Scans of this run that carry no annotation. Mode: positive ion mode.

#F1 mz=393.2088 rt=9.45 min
# m/z	Abundance
90.978	916
108.047	803
109.099	735
149.022	1651
149.051	769
151.143	690
153.094	769
158.080	905
169.124	679
172.073	679
174.144	679
174.985	1165
184.987	701
191.090	814
192.023	758
204.075	679
272.036	758
284.195	781
295.221	679
347.258	1120
391.279	961
393.208	9999

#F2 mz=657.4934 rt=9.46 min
# m/z	Abundance
93.070	1915
107.084	1374
120.965	5966
164.009	9999
165.161	1155
184.882	1213
209.188	1125
237.222	2866
353.205	2018
463.280	1769
494.489	3376
516.476	7558
517.476	1404
519.439	7763
520.443	2192
534.480	1769
535.491	1243
547.329	5058
599.435	3012
614.455	7968
615.456	1418
657.495	6371

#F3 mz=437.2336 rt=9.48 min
# m/z	Abundance
87.043	529
133.977	479
137.136	422
149.023	2074
158.075	422
163.144	472
167.034	401
170.959	415
177.050	401
184.887	930
186.108	408
190.961	408
232.286	408
262.860	422
269.802	472
285.161	543
288.916	486
297.161	458
389.263	451
392.355	443
435.220	408
437.235	9999

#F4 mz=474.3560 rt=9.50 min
# m/z	Abundance
87.041	1327
109.101	1714
110.065	1245
147.126	1163
158.145	1183
172.097	2204
175.019	1245
177.126	1755
184.889	1388
221.188	2490
243.134	1327
250.108	2428
252.052	1204
281.094	1163
307.103	2754
362.229	3081
363.173	3225
418.240	1204
422.842	1183
429.366	1266
472.337	1632
474.354	9999

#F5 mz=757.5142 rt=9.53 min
# m/z	Abundance
117.112	309
140.068	277
181.058	259
200.950	259
229.934	676
284.809	481
311.969	268
331.214	272
372.244	281
387.231	277
478.186	341
505.331	390
551.413	254
563.389	268
599.556	259
600.402	395
621.416	481
663.414	336
750.739	318
750.935	254
755.456	604
757.516	9999

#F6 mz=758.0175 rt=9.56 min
# m/z	Abundance
117.089	681
227.910	584
229.013	601
229.922	549
295.173	610
361.247	557
382.908	637
389.252	725
447.304	1150
450.149	601
503.241	646
505.338	610
563.354	584
563.465	592
682.456	681
693.342	601
720.954	592
754.365	619
754.987	637
755.452	885
756.373	601
758.019	9999

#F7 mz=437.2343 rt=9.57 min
# m/z	Abundance
81.068	627
120.091	489
137.064	766
154.127	489
158.959	1052
163.998	546
173.102	481
176.073	481
177.172	489
179.183	538
184.889	1622
184.930	603
186.111	562
193.082	521
208.116	456
221.153	538
242.280	587
252.889	513
253.914	473
353.173	473
435.215	945
437.234	9999

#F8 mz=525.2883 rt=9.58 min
# m/z	Abundance
139.108	550
151.150	493
160.149	460
181.125	468
182.960	640
193.049	509
201.082	542
233.129	460
261.225	468
279.055	501
290.002	476
301.150	501
305.296	484
439.330	616
439.846	501
481.289	1527
482.282	673
483.213	468
522.598	501
523.266	714
523.469	731
525.287	9999

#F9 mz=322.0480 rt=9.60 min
# m/z	Abundance
152.998	926
185.024	660
186.008	1448
187.004	516
196.047	687
215.034	2422
215.984	1096
227.985	990
230.002	1506
230.981	1086
233.045	521
245.996	3401
248.012	1836
260.011	6630
278.021	9999
279.024	702
280.024	718
290.022	8319
291.025	601
308.033	9174
309.036	1719
322.046	5556

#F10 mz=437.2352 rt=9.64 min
# m/z	Abundance
48.925	426
114.054	499
125.063	462
133.108	564
149.024	564
156.130	441
161.127	441
173.147	441
184.885	1141
189.177	412
193.168	448
195.996	434
213.002	455
221.150	419
221.203	491
267.099	426
332.390	629
355.220	787
371.248	426
419.396	499
435.219	787
437.235	9999

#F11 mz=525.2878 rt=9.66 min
# m/z	Abundance
95.084	456
98.985	569
123.116	569
149.114	442
149.131	524
162.998	449
171.021	561
184.891	1429
190.899	988
191.901	621
226.054	442
237.232	464
245.228	427
255.052	471
300.002	427
357.045	516
357.171	591
385.297	741
434.232	449
523.272	943
523.468	704
525.289	9999

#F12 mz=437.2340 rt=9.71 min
# m/z	Abundance
87.047	545
91.055	530
101.066	568
109.108	644
133.104	439
138.101	447
144.077	454
147.147	538
153.050	432
162.998	477
172.096	470
184.891	1166
200.130	507
263.269	462
279.168	462
301.170	439
317.272	576
338.191	454
391.272	470
391.366	795
421.372	545
437.234	9999

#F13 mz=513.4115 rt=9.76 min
# m/z	Abundance
105.068	334
107.969	367
158.078	329
176.065	493
184.889	343
184.974	305
256.263	392
279.198	392
283.268	348
303.146	329
328.253	358
347.122	319
381.812	561
431.382	353
437.411	353
447.197	353
455.352	305
468.350	396
469.353	358
477.423	338
511.214	474
513.413	9999

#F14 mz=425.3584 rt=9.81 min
# m/z	Abundance
81.068	655
95.086	480
104.992	556
123.090	556
141.125	602
151.109	480
151.145	503
158.155	602
163.996	442
184.884	457
186.107	465
192.900	587
196.112	457
203.114	518
213.017	472
213.063	457
241.179	457
259.087	503
281.151	503
295.173	457
358.234	488
425.359	9999

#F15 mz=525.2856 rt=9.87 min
# m/z	Abundance
151.155	588
172.104	607
173.112	665
192.012	636
221.117	549
250.246	723
251.143	530
284.815	530
335.208	568
335.313	588
359.202	674
359.232	559
365.449	530
387.250	597
413.142	626
435.164	1059
451.216	568
454.660	790
522.635	636
523.321	732
523.599	588
525.287	9999

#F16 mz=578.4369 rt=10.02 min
# m/z	Abundance
148.983	440
172.098	376
190.044	344
190.077	376
196.907	421
207.099	351
212.083	344
234.147	408
240.080	651
254.176	389
281.221	383
284.805	351
286.014	376
320.217	3635
321.221	1608
327.152	344
348.255	510
349.251	478
369.312	376
379.319	357
521.414	517
578.436	9999

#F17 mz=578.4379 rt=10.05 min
# m/z	Abundance
108.088	570
158.083	409
172.094	1147
172.922	460
184.976	409
239.011	431
246.113	417
261.103	453
275.289	431
292.227	438
320.219	2844
321.220	658
338.231	592
348.312	417
355.246	438
411.333	446
460.972	490
521.454	475
575.052	409
575.413	424
576.463	636
578.435	9999

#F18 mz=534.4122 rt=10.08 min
# m/z	Abundance
121.102	1064
126.072	877
133.095	669
178.022	768
196.068	647
202.989	625
205.110	702
224.107	768
254.102	713
284.819	680
299.172	768
318.792	921
326.951	625
348.250	1261
349.249	702
355.336	691
394.240	614
449.209	603
453.781	603
487.419	779
532.448	800
534.412	9999

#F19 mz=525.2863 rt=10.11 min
# m/z	Abundance
95.086	651
120.986	612
121.100	651
146.908	573
172.096	602
173.097	729
184.888	807
193.002	564
195.134	593
203.043	690
254.094	564
298.265	622
301.129	554
309.957	612
385.347	593
387.148	632
445.408	573
460.272	583
495.273	632
523.374	641
523.471	875
525.288	9999

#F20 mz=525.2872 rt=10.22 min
# m/z	Abundance
81.068	720
109.101	732
137.101	838
137.129	685
140.926	886
148.980	626
154.122	673
158.086	673
194.116	1027
208.914	838
281.284	803
288.163	803
400.254	649
420.186	756
457.216	649
459.786	1039
462.393	673
481.328	638
482.301	661
512.663	980
523.276	1157
525.288	9999

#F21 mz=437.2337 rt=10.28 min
# m/z	Abundance
75.983	609
101.062	718
109.068	663
132.053	845
135.119	637
155.998	518
159.117	573
172.095	700
236.204	491
242.284	554
252.974	509
263.044	500
267.112	518
268.117	718
268.295	509
317.240	545
324.167	536
345.176	509
372.923	809
390.012	536
435.222	791
437.235	9999

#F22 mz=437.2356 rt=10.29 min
# m/z	Abundance
165.089	502
172.096	579
173.095	511
173.119	511
185.049	531
186.106	772
187.107	627
191.024	531
192.144	540
225.152	550
226.111	502
261.254	531
266.170	569
301.173	521
313.171	956
324.368	511
380.318	560
396.461	676
432.386	540
435.220	830
435.496	511
437.234	9999

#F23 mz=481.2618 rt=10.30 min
# m/z	Abundance
95.086	1207
129.051	566
158.085	604
172.097	1124
177.156	761
179.018	548
184.891	604
201.037	659
228.231	761
238.250	798
254.135	566
256.262	705
260.249	566
264.247	659
315.193	622
343.188	854
344.234	613
389.224	585
433.350	604
434.319	585
449.988	604
481.261	9999

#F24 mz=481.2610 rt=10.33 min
# m/z	Abundance
87.041	1279
95.086	875
149.097	662
172.096	808
177.167	685
182.165	797
184.982	651
226.066	797
240.232	1313
249.263	673
252.174	673
253.069	763
254.099	696
265.143	707
315.190	887
343.219	1235
433.405	662
434.427	808
447.433	741
466.456	1335
479.248	1189
481.262	9999

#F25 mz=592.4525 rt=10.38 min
# m/z	Abundance
162.064	505
172.098	482
225.054	420
234.110	598
257.030	489
267.008	427
280.162	474
281.200	847
334.235	3720
335.239	652
349.247	427
352.240	660
460.357	474
512.023	497
525.272	862
539.565	420
546.444	435
549.492	567
572.513	420
589.358	427
589.429	489
592.453	9999

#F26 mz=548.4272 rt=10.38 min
# m/z	Abundance
144.920	423
162.024	383
163.152	342
178.133	388
179.140	365
185.130	342
191.899	371
320.214	1009
334.235	1194
343.229	371
348.256	823
352.303	342
433.396	336
443.761	377
471.457	371
481.270	417
482.252	354
492.397	342
504.798	377
545.404	516
546.446	400
548.426	9999

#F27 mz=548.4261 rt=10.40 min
# m/z	Abundance
93.071	1013
148.983	803
172.091	881
184.058	855
211.106	1000
244.951	763
254.097	881
301.294	868
303.122	842
334.235	1723
407.155	737
408.862	1079
421.090	803
456.162	816
481.286	1289
494.000	763
501.430	776
527.130	842
545.361	1658
545.430	1224
545.464	1263
548.425	9999

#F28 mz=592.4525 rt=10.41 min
# m/z	Abundance
139.065	1373
172.094	1282
189.095	1533
190.903	1625
195.070	1144
261.164	1282
292.050	1121
300.081	1533
301.125	1350
308.133	1327
327.231	1167
334.235	3066
356.983	1099
417.094	1190
423.177	1282
425.417	1190
463.194	1465
519.463	1213
584.663	1144
589.385	2242
590.407	1075
592.449	9999

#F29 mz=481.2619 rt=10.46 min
# m/z	Abundance
147.003	733
147.111	767
148.981	687
162.082	687
172.096	1122
173.000	687
176.107	848
230.137	745
249.188	733
289.298	756
300.163	710
317.180	951
343.148	687
345.036	710
345.165	745
390.244	767
397.206	687
415.071	733
434.253	710
479.252	1283
479.328	745
481.263	9999

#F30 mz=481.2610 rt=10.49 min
# m/z	Abundance
97.064	719
109.029	909
142.944	801
148.983	1398
158.076	801
172.096	1573
196.096	963
213.017	760
251.121	895
255.103	923
284.816	705
286.099	746
312.925	1058
315.184	895
327.246	1493
335.346	882
386.226	855
411.032	991
423.260	732
462.463	773
479.380	760
481.260	9999

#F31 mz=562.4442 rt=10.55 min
# m/z	Abundance
127.074	549
158.959	513
172.099	558
226.072	513
235.207	539
287.132	638
287.243	638
320.221	917
339.253	602
348.258	728
349.253	693
384.217	602
396.489	521
417.285	584
445.308	665
451.310	531
499.401	521
515.444	620
517.356	503
560.388	1187
560.549	531
562.443	9999

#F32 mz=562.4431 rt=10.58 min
# m/z	Abundance
145.069	433
167.072	523
182.989	392
199.105	358
251.137	420
281.211	371
320.217	385
325.317	461
348.251	1025
349.258	461
354.183	358
372.141	426
452.742	516
487.413	371
505.432	839
517.345	351
529.615	433
559.397	633
559.460	591
560.389	626
560.466	461
562.443	9999

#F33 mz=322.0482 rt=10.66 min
# m/z	Abundance
153.984	760
183.007	542
186.009	1178
201.021	798
215.033	1626
215.982	719
216.015	835
227.986	1743
230.000	1618
245.995	2917
248.011	1058
251.121	696
252.127	553
260.010	6147
261.001	553
262.020	636
278.022	8305
279.024	553
290.022	6674
291.025	851
308.032	9999
322.048	5463

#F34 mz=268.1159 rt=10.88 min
# m/z	Abundance
56.908	1164
86.074	1088
87.043	2023
88.046	1030
98.987	1088
100.052	1297
101.059	9999
125.980	1050
144.096	1335
146.065	1297
172.099	3264
173.099	1011
180.081	1069
183.119	1260
186.115	4389
187.116	1202
194.095	1202
196.113	935
199.126	1126
207.111	1088
225.151	1432
266.179	1126

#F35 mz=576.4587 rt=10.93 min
# m/z	Abundance
113.993	258
199.055	162
214.013	204
259.100	168
264.131	201
317.658	177
334.235	1125
335.238	321
336.235	168
348.256	390
362.219	180
395.797	168
439.217	159
495.300	183
501.250	216
516.695	174
528.198	192
529.273	156
571.117	195
573.393	168
574.469	210
576.458	9999

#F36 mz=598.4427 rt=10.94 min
# m/z	Abundance
138.892	553
158.078	666
219.212	641
259.125	578
282.052	603
287.197	942
312.259	942
344.283	716
353.323	767
356.216	7651
356.258	1420
357.221	2800
357.261	792
359.225	603
369.133	603
370.231	1583
371.238	741
496.309	704
553.457	704
585.303	565
595.402	666
598.440	9999

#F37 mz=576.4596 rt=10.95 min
# m/z	Abundance
107.000	200
119.088	193
125.072	273
162.995	204
186.095	214
219.209	210
253.139	242
290.121	207
306.886	207
308.165	210
309.143	259
334.236	939
335.233	359
348.249	428
349.257	197
352.021	210
366.267	214
496.536	204
519.439	359
550.822	221
569.328	210
576.459	9999

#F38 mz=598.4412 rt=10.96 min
# m/z	Abundance
90.974	871
98.056	793
102.998	766
129.983	740
144.000	871
149.129	740
172.094	740
226.958	991
237.219	713
273.196	779
289.120	700
301.177	832
312.223	687
356.218	7333
357.222	2047
357.430	885
370.232	4597
371.235	793
410.230	753
453.877	726
587.205	766
598.441	9999

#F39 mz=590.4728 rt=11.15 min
# m/z	Abundance
137.048	423
148.998	453
165.161	423
174.006	460
191.107	496
281.297	394
288.164	431
317.170	416
321.304	467
329.176	372
348.254	1423
348.323	482
438.264	475
445.053	511
490.213	387
541.489	620
546.431	467
553.423	409
553.900	503
587.403	380
588.448	409
590.477	9999

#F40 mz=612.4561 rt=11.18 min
# m/z	Abundance
118.022	647
144.003	997
173.095	1049
200.136	1102
281.145	1206
287.205	1066
312.321	752
345.284	961
370.235	7060
371.236	804
372.237	1573
373.404	1014
397.714	664
405.189	821
482.205	734
498.278	1049
565.251	1119
609.252	769
610.167	874
610.303	716
610.368	1485
612.460	9999

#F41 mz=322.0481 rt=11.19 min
# m/z	Abundance
152.997	733
153.980	1108
172.092	878
183.008	1297
186.006	1201
199.985	839
201.020	1651
213.019	644
215.035	1059
215.985	1232
227.985	2088
230.004	1846
245.997	3510
248.012	3403
251.128	666
260.012	6816
261.001	874
278.022	9936
290.021	7353
291.026	905
308.032	9999
322.048	5048

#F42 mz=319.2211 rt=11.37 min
# m/z	Abundance
87.043	483
126.069	559
148.120	497
152.999	497
153.987	1015
172.096	739
183.005	518
184.981	781
186.009	718
215.035	1885
215.981	1029
227.984	1741
229.998	2065
233.045	497
245.995	4572
248.014	615
254.096	863
260.011	6088
278.021	8363
290.021	5488
308.031	9999
319.223	967

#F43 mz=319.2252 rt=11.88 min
# m/z	Abundance
133.972	595
151.116	560
153.982	1240
172.095	938
185.031	911
186.009	784
186.114	756
198.996	728
199.992	812
215.031	1085
215.987	1505
227.986	1540
230.001	1197
245.996	2724
247.922	560
248.010	2093
260.010	8334
260.999	714
278.021	8310
290.021	6757
308.032	9999
317.116	553

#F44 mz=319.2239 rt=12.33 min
# m/z	Abundance
78.095	865
101.056	810
135.933	928
148.983	1207
153.983	1063
167.010	1577
172.097	2549
186.035	766
197.974	874
215.035	1676
215.076	757
215.983	829
227.986	1946
230.002	1405
232.962	748
245.996	2333
248.013	1487
260.012	7485
278.021	8974
279.135	838
290.021	7226
308.033	9999

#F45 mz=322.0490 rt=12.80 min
# m/z	Abundance
153.985	1042
172.096	2553
184.980	747
185.022	586
186.011	788
201.018	1189
215.035	2444
215.987	964
216.024	553
227.985	1660
230.002	2138
245.998	1936
248.013	1766
251.125	1554
260.013	7094
261.001	1097
278.024	8383
279.023	627
290.022	7236
291.022	931
308.033	9999
322.047	4514

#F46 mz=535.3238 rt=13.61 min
# m/z	Abundance
132.989	1138
148.985	1078
158.957	793
162.047	839
163.016	1063
195.068	958
203.062	868
207.060	958
229.875	943
231.070	839
239.052	1033
257.038	928
279.112	839
286.214	868
303.158	1003
316.191	823
397.269	943
401.183	823
469.226	913
533.334	2185
533.399	853
535.326	9999

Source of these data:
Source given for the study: environmental samples
MS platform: maXis
Study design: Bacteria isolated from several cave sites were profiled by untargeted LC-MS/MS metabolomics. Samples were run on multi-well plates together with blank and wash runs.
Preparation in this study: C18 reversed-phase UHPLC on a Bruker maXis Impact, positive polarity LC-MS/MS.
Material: bacterial isolate
Setting: cave
Data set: Cave Bacteria Metabolic Profiling
Accession: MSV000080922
